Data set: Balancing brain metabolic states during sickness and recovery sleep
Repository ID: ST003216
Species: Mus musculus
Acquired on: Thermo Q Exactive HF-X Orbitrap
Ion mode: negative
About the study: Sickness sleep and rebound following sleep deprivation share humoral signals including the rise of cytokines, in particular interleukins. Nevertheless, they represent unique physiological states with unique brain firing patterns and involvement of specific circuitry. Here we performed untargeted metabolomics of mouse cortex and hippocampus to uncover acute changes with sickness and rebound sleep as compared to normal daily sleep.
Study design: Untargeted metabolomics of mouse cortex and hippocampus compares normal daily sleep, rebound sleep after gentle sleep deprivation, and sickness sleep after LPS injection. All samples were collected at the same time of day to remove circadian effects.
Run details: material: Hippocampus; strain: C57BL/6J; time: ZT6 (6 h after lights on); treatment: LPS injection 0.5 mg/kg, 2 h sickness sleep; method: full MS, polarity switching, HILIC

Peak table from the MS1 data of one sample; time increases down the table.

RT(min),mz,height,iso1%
1.27,283.1371,4.5e5,-
1.27,397.2262,4.3e5,-
1.27,74.2891,3.7e5,-
1.27,305.2154,3.6e5,-
1.27,838.5608,3.4e5,-
1.27,307.1582,3.2e5,-
1.27,373.1687,3.2e5,-
1.27,392.7608,3.0e5,-
1.27,441.2524,2.9e5,-
1.29,333.2562,3.3e6,16
1.29,331.2640,1.6e6,27
1.29,788.5458,1.4e6,42
1.29,513.2747,1.2e6,28
1.29,309.1528,1.1e6,-
1.29,786.5297,1.1e6,49
1.29,309.2797,8.6e5,20
1.29,329.2483,8.3e5,-
1.29,362.2368,7.4e5,-
1.29,295.1372,6.3e5,-
1.29,339.2535,5.5e5,-
1.29,249.1529,4.7e5,-
1.29,325.1387,4.5e5,-
1.29,530.3250,4.1e5,-
1.29,325.2325,4.0e5,-
1.29,367.2849,3.9e5,-
1.29,367.1592,3.7e5,-
1.29,760.5136,3.6e5,-
1.29,341.1788,3.5e5,-
1.29,295.2640,3.2e5,-
1.29,166.0510,3.0e5,-
1.29,74.2898,3.0e5,-
1.29,183.1388,2.9e5,-
1.30,253.2173,3.6e6,16
1.30,305.2480,2.0e6,25
1.30,75.8091,1.8e6,-
1.30,75.8098,1.6e6,-
1.30,509.2880,1.4e6,24
1.30,555.2726,1.3e6,30
1.30,295.2275,8.2e5,-
1.30,307.2640,7.3e5,-
1.30,546.3200,5.8e5,-
1.30,447.1341,5.7e5,-
1.30,70.3130,5.7e5,-
1.30,393.7686,5.1e5,60
1.30,70.3136,5.0e5,-
1.30,355.3217,4.7e5,-
1.30,76.0599,3.9e5,-
1.30,319.2273,3.7e5,-
1.30,341.2693,3.6e5,-
1.30,369.3005,3.5e5,-
1.30,76.0606,3.3e5,-
1.30,259.2430,3.3e5,-
1.30,199.1338,2.9e5,-
1.30,324.1719,2.9e5,-
1.32,270.2073,3.8e6,17
1.32,241.2172,2.0e6,16
1.32,248.0798,1.5e6,-
1.32,267.2328,1.2e6,22
1.32,271.2277,1.1e6,-
1.32,275.2014,5.7e5,-
1.32,518.2882,3.8e5,-
1.32,531.2727,3.5e5,-
1.32,237.1164,3.0e5,-
1.34,219.1752,3.8e6,-
1.34,762.5084,2.4e6,42
1.34,299.2588,2.3e6,29
1.34,277.1806,1.8e6,17
1.34,774.5455,1.3e6,56
1.34,269.2121,1.3e6,-
1.34,748.5298,1.2e6,65
1.34,301.2170,1.1e6,27
1.34,255.2651,1.0e6,-
1.34,213.1859,1.0e6,-
1.34,303.2742,9.7e5,31
1.34,313.2380,5.7e5,-
1.34,742.5399,4.7e5,50
1.34,256.1918,4.4e5,-
1.34,327.2176,3.5e5,-
1.34,309.1700,3.5e5,-
1.34,221.1546,2.9e5,-
1.34,284.1866,2.9e5,-
1.36,87.0450,3.8e6,-
1.36,138.0195,3.2e6,-
1.36,746.5139,2.5e6,56
1.36,790.5399,2.5e6,51
1.36,766.5401,2.2e6,52
1.36,772.5296,1.3e6,42
1.36,299.2015,1.3e6,20
1.36,764.5248,1.2e6,55
1.36,185.1545,1.0e6,-
1.36,726.5448,8.7e5,-
1.36,788.5241,7.4e5,54
1.36,750.5453,7.3e5,67
1.36,738.5085,6.9e5,61
1.36,700.5289,4.8e5,39
1.36,722.5131,4.6e5,-
1.36,256.1013,4.3e5,-
1.36,269.1392,4.2e5,-
1.36,241.1807,3.5e5,-
1.36,249.1496,3.3e5,-
